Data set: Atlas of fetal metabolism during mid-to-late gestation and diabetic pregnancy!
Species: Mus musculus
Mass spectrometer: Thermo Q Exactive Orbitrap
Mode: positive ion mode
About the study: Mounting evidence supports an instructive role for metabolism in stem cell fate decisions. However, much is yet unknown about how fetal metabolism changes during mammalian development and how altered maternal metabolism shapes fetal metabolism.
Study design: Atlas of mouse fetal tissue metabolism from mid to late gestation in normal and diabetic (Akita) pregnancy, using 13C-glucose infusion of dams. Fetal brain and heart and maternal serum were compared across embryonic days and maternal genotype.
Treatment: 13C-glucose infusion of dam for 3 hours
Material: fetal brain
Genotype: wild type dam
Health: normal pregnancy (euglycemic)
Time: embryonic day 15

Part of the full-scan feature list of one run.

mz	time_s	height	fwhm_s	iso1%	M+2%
104.097	630	9.2e4	13	13	-
104.093	630	4.8e4	20	-	-
104.115	630	2.6e4	30	-	-
257.931	630	2.6e4	13	-	-
262.887	630	2.4e4	13	-	-
104.123	630	2.1e4	17	-	-
164.920	630	2.1e4	20	-	-
176.961	630	2.0e4	23	-	-
260.000	630	1.9e4	20	-	-
183.965	630	1.8e4	17	-	-
244.022	630	1.7e4	20	-	-
198.943	630	1.7e4	13	-	-
158.912	630	1.7e4	17	-	-
224.978	630	1.5e4	13	-	-
529.984	630	1.4e4	47	-	-
354.024	630	1.4e4	17	-	-
104.111	633	8.7e4	30	-	-
104.120	633	6.5e4	20	-	-
104.112	633	4.5e4	30	-	-
290.071	633	8.6e3	20	-	-
116.107	633	7.6e3	27	-	-
415.209	633	7.5e3	17	-	-
212.014	636	8.0e4	34	-	-
117.102	636	4.3e4	30	-	-
564.996	636	2.8e4	27	30	-
621.939	636	2.0e4	14	-	-
569.951	636	1.6e4	30	-	-
264.052	636	1.3e4	34	-	-
484.973	640	1.7e5	24	13	5
444.030	640	1.6e5	24	12	-
547.969	640	1.4e5	27	25	15
506.956	640	1.1e5	27	-	-
523.970	640	9.1e4	27	21	15
265.111	640	5.3e4	37	17	-
506.941	640	4.9e4	24	27	22
563.947	640	2.6e4	24	-	-
528.940	640	2.5e4	27	-	-
466.011	640	2.2e4	27	-	-
524.953	640	2.2e4	24	-	-
541.979	640	1.6e4	20	-	-
422.034	640	1.2e4	27	-	-
561.967	640	1.1e4	17	-	-
528.922	640	9.5e3	13	-	-
97.028	640	7.2e3	14	-	-
212.068	643	1.7e5	20	-	-
211.064	643	1.5e5	17	-	-
212.126	643	1.3e5	53	-	-
213.070	643	5.6e4	17	-	-
205.129	643	4.7e4	27	-	-
296.096	643	3.6e4	20	-	-
606.082	643	3.3e4	17	48	-
193.034	643	3.2e4	20	-	-
256.029	643	3.1e4	23	-	-
224.075	643	2.6e4	20	-	-
147.028	643	2.1e4	17	-	-
297.100	643	2.0e4	13	-	-
608.089	643	1.5e4	14	-	-
609.091	643	1.5e4	14	-	-
258.036	643	1.4e4	27	-	-
194.037	643	1.4e4	14	-	-
274.039	643	1.3e4	20	-	-
522.929	643	9.1e3	17	-	-
225.079	643	8.6e3	14	-	-
92.071	643	7.6e3	30	-	-
220.132	643	7.0e3	24	-	-
230.989	647	1.0e5	23	-	-
218.025	647	1.0e5	20	-	-
297.055	647	8.6e4	23	-	-
264.070	647	6.6e4	17	-	-
368.039	647	4.7e4	17	36	23
232.996	647	4.0e4	23	-	-
298.059	647	4.0e4	23	-	-
236.997	647	3.9e4	30	-	-
231.992	647	3.9e4	23	-	-
299.062	647	3.7e4	23	-	-
219.029	647	3.6e4	20	-	-
385.066	647	2.0e4	17	-	-
214.074	647	1.9e4	20	-	-
409.048	647	1.7e4	14	-	-
239.004	647	1.5e4	30	-	-
233.999	647	1.5e4	20	-	-
298.103	647	1.5e4	14	-	-
238.001	647	1.5e4	30	-	-
300.065	647	1.4e4	20	-	-
299.053	647	1.4e4	20	-	-
257.033	647	1.4e4	17	-	-
371.050	647	1.2e4	14	-	-
313.033	647	1.0e4	13	-	-
220.032	647	1.0e4	14	-	-
256.042	647	7.9e3	14	-	-
279.014	647	7.7e3	14	-	-
286.052	650	2.6e4	20	-	-
243.136	650	2.0e4	109	-	-
278.011	650	1.6e4	30	-	-
218.149	650	1.1e4	13	-	-
406.144	653	5.9e4	17	-	-
212.135	653	2.5e4	47	-	-
270.180	653	1.1e4	110	-	-
134.081	653	9.6e3	120	-	-
243.025	653	8.1e3	23	-	-
341.002	657	1.1e5	27	35	25
250.037	657	4.5e4	58	28	24
344.012	657	3.8e4	27	30	26
322.991	657	3.7e4	27	35	-
362.983	657	3.5e4	55	37	-
347.022	657	3.2e4	24	-	-
189.186	657	2.4e4	27	-	-
189.228	657	2.1e4	17	-	-
326.001	657	1.5e4	24	-	-
189.166	657	1.3e4	20	-	-
369.004	657	1.3e4	24	-	-
364.990	657	1.1e4	27	-	-
280.262	657	7.9e3	47	-	-
188.091	657	7.4e3	55	-	-
152.070	657	7.2e3	83	-	-
483.990	660	1.7e5	24	9	-
212.010	660	5.4e4	27	-	-
505.956	660	3.8e4	27	-	-
103.087	660	2.7e4	31	-	-
340.062	660	2.4e4	24	-	-
505.973	660	2.1e4	27	-	-
190.156	660	1.9e4	20	-	-
522.985	660	1.8e4	27	-	-
527.939	660	1.7e4	24	-	-
365.993	660	1.4e4	27	-	-
527.032	660	1.2e4	13	-	-
160.133	660	7.3e3	83	-	-
226.179	660	6.5e3	83	-	-
156.055	660	6.3e3	41	-	-
284.293	660	6.0e3	31	-	-
306.092	663	2.2e5	20	11	-
328.074	663	9.5e4	17	-	-
306.074	663	9.2e4	20	-	-
298.186	663	6.0e4	34	-	-
372.033	663	5.4e4	20	-	-
175.144	663	4.6e4	24	-	-
344.048	663	2.1e4	13	-	-
539.161	663	2.0e4	13	-	-
546.984	663	1.9e4	24	-	-
263.086	663	1.8e4	13	-	-
81.045	663	7.9e3	83	-	-
133.091	667	2.1e4	14	-	-
402.225	667	1.7e4	21	-	-
213.120	667	1.4e4	17	-	-
328.056	667	1.0e4	14	-	-
621.191	667	8.8e3	17	-	-
157.085	667	8.4e3	76	-	-
177.086	667	7.8e3	31	-	-
260.010	667	7.8e3	73	-	-
415.209	667	6.0e3	31	-	-
156.097	667	5.5e3	31	-	-
112.087	670	7.2e4	176	-	-
424.100	670	6.3e4	17	21	-
344.183	670	4.9e4	24	-	-
163.107	670	2.4e4	31	-	-
177.060	670	1.6e4	28	-	-
137.110	670	1.4e4	24	-	-
446.082	670	1.3e4	14	-	-
70.066	670	1.3e4	24	-	-
387.138	670	1.2e4	28	-	-
119.081	670	8.7e3	21	-	-
155.078	674	4.7e4	28	-	-
136.107	674	4.1e4	28	-	-
133.113	674	3.9e4	17	-	-
133.138	674	3.0e4	21	-	-
134.094	674	2.7e4	24	-	-
133.092	674	2.4e4	17	-	-
212.068	674	1.9e4	17	-	-
133.101	674	1.6e4	17	-	-
116.084	674	1.1e4	21	-	-
133.076	674	1.1e4	21	-	-
332.052	674	9.2e3	120	-	-
202.143	674	7.8e3	86	-	-
133.060	674	7.1e3	28	-	-
128.107	674	6.7e3	80	-	-
188.957	674	5.0e3	28	-	-
133.056	677	2.4e4	28	-	-
133.102	677	2.2e4	28	-	-
133.082	677	1.5e4	21	-	-
214.646	677	1.2e4	28	-	-
139.050	677	1.1e4	491	-	-
400.146	677	8.3e3	86	-	-
262.906	677	7.5e3	63	-	-
244.032	677	6.0e3	59	-	-
195.059	681	7.2e3	14	-	-
153.090	681	6.1e3	59	-	-
212.129	684	8.0e4	55	8	-
133.114	684	3.1e4	35	-	-
235.164	684	2.0e4	28	-	-
212.180	684	1.3e4	31	-	-
219.982	684	8.4e3	55	-	-
240.924	684	6.9e3	76	-	-
369.248	688	2.0e5	28	19	-
100.112	688	1.2e5	45	6	-
218.983	688	1.9e4	93	-	-
201.972	688	1.2e4	69	-	-
185.990	688	8.8e3	79	-	-
178.986	688	7.7e3	79	-	-
183.974	688	5.8e3	59	-	-
289.149	688	5.8e3	14	-	-
710.361	688	5.6e3	21	-	-
358.028	691	3.5e4	24	-	-
603.022	691	2.6e4	21	-	-
220.924	691	2.0e4	83	-	-
405.008	691	1.6e4	17	-	-
406.144	691	1.1e4	14	-	-
232.164	691	7.6e3	14	-	-
245.149	691	6.2e3	56	-	-
246.242	691	5.6e3	28	-	-
357.248	695	1.9e5	28	17	-
179.128	695	1.7e5	14	-	-
185.128	695	1.3e5	21	20	-
598.065	695	7.6e4	21	24	13
499.078	695	2.9e4	17	-	-
202.647	695	1.9e4	10	-	-
625.003	695	1.0e4	17	-	-
240.170	695	1.0e4	117	-	-
404.285	695	7.1e3	17	-	-
118.052	695	6.4e3	21	-	-
143.048	695	6.0e3	45	-	-
206.139	695	5.4e3	56	-	-
184.919	695	5.4e3	42	-	-
166.049	695	5.3e3	52	-	-
314.178	695	5.1e3	35	-	-
212.090	698	1.5e5	28	-	-
161.152	698	3.8e4	24	-	-
144.101	698	3.6e4	38	-	-
161.073	698	3.2e4	17	-	-
203.006	698	2.6e4	90	-	-
586.992	698	1.7e4	28	-	-
562.991	698	1.7e4	28	-	-
164.127	698	1.4e4	31	-	-
174.159	698	1.1e4	31	-	-
581.002	698	1.1e4	28	-	-
116.107	698	1.0e4	52	-	-
84.081	698	9.6e3	45	-	-
585.957	698	9.3e3	28	-	-
190.131	698	7.1e3	21	-	-
196.117	698	6.7e3	66	-	-
331.001	698	6.0e3	45	-	-
372.215	702	1.6e5	24	15	-
523.996	702	1.0e5	31	14	6
183.110	702	8.7e4	24	7	-
205.092	702	3.9e4	28	-	-
212.174	702	3.5e4	28	-	-
563.975	702	2.8e4	28	23	-
223.953	702	1.5e4	76	-	-
281.086	702	1.4e4	24	-	-
223.089	702	1.3e4	21	-	-
158.922	702	1.1e4	79	-	-
205.118	702	9.9e3	28	-	-
218.149	702	9.3e3	28	-	-
249.195	702	7.9e3	73	-	-
180.903	702	7.8e3	56	-	-
303.068	702	7.4e3	14	-	-
140.021	702	7.3e3	79	-	-
185.153	702	6.5e3	28	-	-
306.180	702	6.0e3	38	-	-
161.182	705	3.0e4	24	-	-
243.157	705	3.0e4	31	-	-
545.979	705	1.9e4	28	-	-
161.137	705	1.3e4	24	-	-
161.114	705	1.1e4	21	-	-
281.127	705	9.5e3	21	-	-
161.156	705	9.3e3	14	-	-
214.179	705	6.1e3	21	-	-
286.200	705	5.6e3	24	-	-
213.123	705	5.5e3	35	-	-
162.125	709	3.5e4	28	-	-
161.122	709	3.1e4	24	-	-
161.075	709	1.6e4	14	-	-
188.139	709	1.6e4	24	-	-
254.160	709	1.2e4	38	-	-
354.034	709	1.0e4	80	-	-
239.931	709	1.0e4	73	-	-
290.033	709	8.3e3	66	-	-
273.959	709	7.9e3	59	-	-
253.146	709	6.5e3	45	-	-
143.070	709	5.3e3	28	-	-
215.076	709	5.2e3	28	-	-
207.133	712	1.6e4	38	-	-
212.033	712	1.0e4	87	-	-
184.888	712	8.0e3	21	-	-
221.016	712	7.9e3	80	-	-
198.943	712	7.8e3	79	-	-
319.160	712	7.4e3	28	-	-
201.159	712	7.3e3	28	-	-
396.914	712	6.6e3	31	-	-
190.957	712	6.5e3	55	-	-
239.963	712	5.2e3	17	-	-
142.948	715	7.3e4	90	-	-
120.972	715	2.5e4	70	-	-
256.058	715	2.1e4	83	-	-
202.921	715	1.7e4	70	-	-
160.108	715	1.1e4	45	-	-
242.998	715	1.1e4	79	-	-
222.920	715	9.4e3	66	-	-
297.959	715	9.3e3	66	-	-
193.001	715	7.3e3	69	-	-
201.123	715	6.8e3	79	-	-
232.117	715	6.6e3	35	-	-
106.972	715	6.3e3	32	-	-
226.935	715	6.2e3	42	-	-
171.120	715	5.9e3	24	-	-
296.050	715	5.3e3	21	-	-
173.136	715	5.2e3	42	-	-
325.159	719	8.9e4	31	13	-
164.929	719	3.4e4	83	-	-
217.949	719	1.9e4	83	-	-
275.090	719	1.5e4	77	-	-
96.957	719	7.5e3	59	-	-
242.906	719	7.4e3	55	-	-
166.974	719	7.3e3	56	-	-
184.133	719	6.0e3	28	-	-
299.257	719	4.6e3	28	-	-
128.953	722	5.5e4	73	-	-
212.011	722	5.1e4	14	-	-
261.120	722	3.7e4	93	-	-
137.983	722	2.8e4	86	-	-
186.943	722	2.4e4	63	-	-
168.945	722	2.2e4	63	-	-
347.141	722	2.1e4	28	-	-
203.955	722	1.9e4	69	-	-
162.928	722	1.8e4	70	-	-
274.056	722	1.4e4	73	-	-
203.052	722	1.1e4	28	-	-
405.198	722	1.1e4	86	-	-
277.094	722	1.1e4	86	-	-
197.008	722	8.0e3	66	-	-
391.959	722	5.6e3	18	-	-
193.094	726	5.7e4	66	-	-
209.068	726	3.1e4	35	-	-
122.006	726	2.8e4	80	-	-
144.927	726	2.6e4	77	-	-
163.032	726	1.5e4	77	-	-
202.068	726	1.1e4	28	-	-
162.906	726	1.1e4	28	-	-
261.191	726	9.4e3	21	-	-
136.949	726	7.5e3	52	-	-
274.993	726	7.1e3	45	-	-
92.071	726	7.1e3	70	-	-
375.936	726	7.0e3	45	-	-
346.980	726	6.5e3	41	-	-
250.993	726	5.3e3	45	-	-
118.091	726	5.2e3	24	-	-
710.218	730	5.4e3	24	-	-
84.081	733	3.0e4	17	-	-
141.091	733	9.3e3	120	-	-
216.066	733	9.0e3	103	-	-
191.076	736	2.2e5	17	-	-
212.126	736	1.2e5	17	-	-
250.050	736	1.1e5	132	8	8
209.074	736	5.5e4	17	-	-
212.116	736	3.7e4	23	-	-
231.068	736	3.6e4	13	-	-
399.143	736	3.4e4	128	-	-
267.070	736	3.0e4	13	-	-
289.052	736	3.0e4	13	-	-
266.078	736	2.8e4	13	-	-
249.066	736	2.1e4	13	-	-
267.058	736	1.6e4	13	-	-
169.086	736	5.9e3	55	-	-
147.159	740	1.3e5	33	-	-
212.130	740	1.1e5	17	-	-
315.199	740	9.8e4	13	-	-
185.068	740	6.7e4	13	-	-
337.181	740	5.2e4	13	-	-
251.134	740	5.0e4	23	-	-
315.186	740	4.9e4	17	-	-
267.112	740	4.2e4	20	-	-
210.108	740	4.0e4	17	-	-
226.085	740	3.5e4	20	-	-
212.074	740	3.1e4	80	-	-
331.164	740	2.7e4	13	-	-
423.181	740	2.5e4	23	-	-
363.045	740	2.4e4	17	-	-
244.189	740	1.6e4	522	-	-
212.069	740	1.4e4	34	-	-
199.131	740	1.3e4	36	-	-
392.286	740	7.1e3	38	-	-
147.161	743	1.4e5	10	-	-
512.146	743	5.4e4	32	-	-
147.103	743	4.6e4	26	-	-
317.217	743	4.4e4	17	-	-
340.188	743	3.8e4	26	-	-
212.078	743	2.9e4	52	-	-
207.091	743	1.7e4	39	-	-
225.089	743	1.7e4	32	-	-
74.023	743	1.4e4	53	-	-
173.116	743	9.8e3	162	-	-
104.074	743	8.4e3	58	-	-
253.179	743	7.6e3	69	-	-
191.102	746	1.9e5	26	6	-
490.163	746	1.8e5	26	18	-
84.081	746	1.4e5	26	-	-
212.104	746	1.0e5	46	-	-
129.102	746	8.2e4	26	-	-
213.093	746	8.0e4	56	-	-
204.134	746	4.4e4	23	-	-
385.243	746	3.7e4	26	-	-
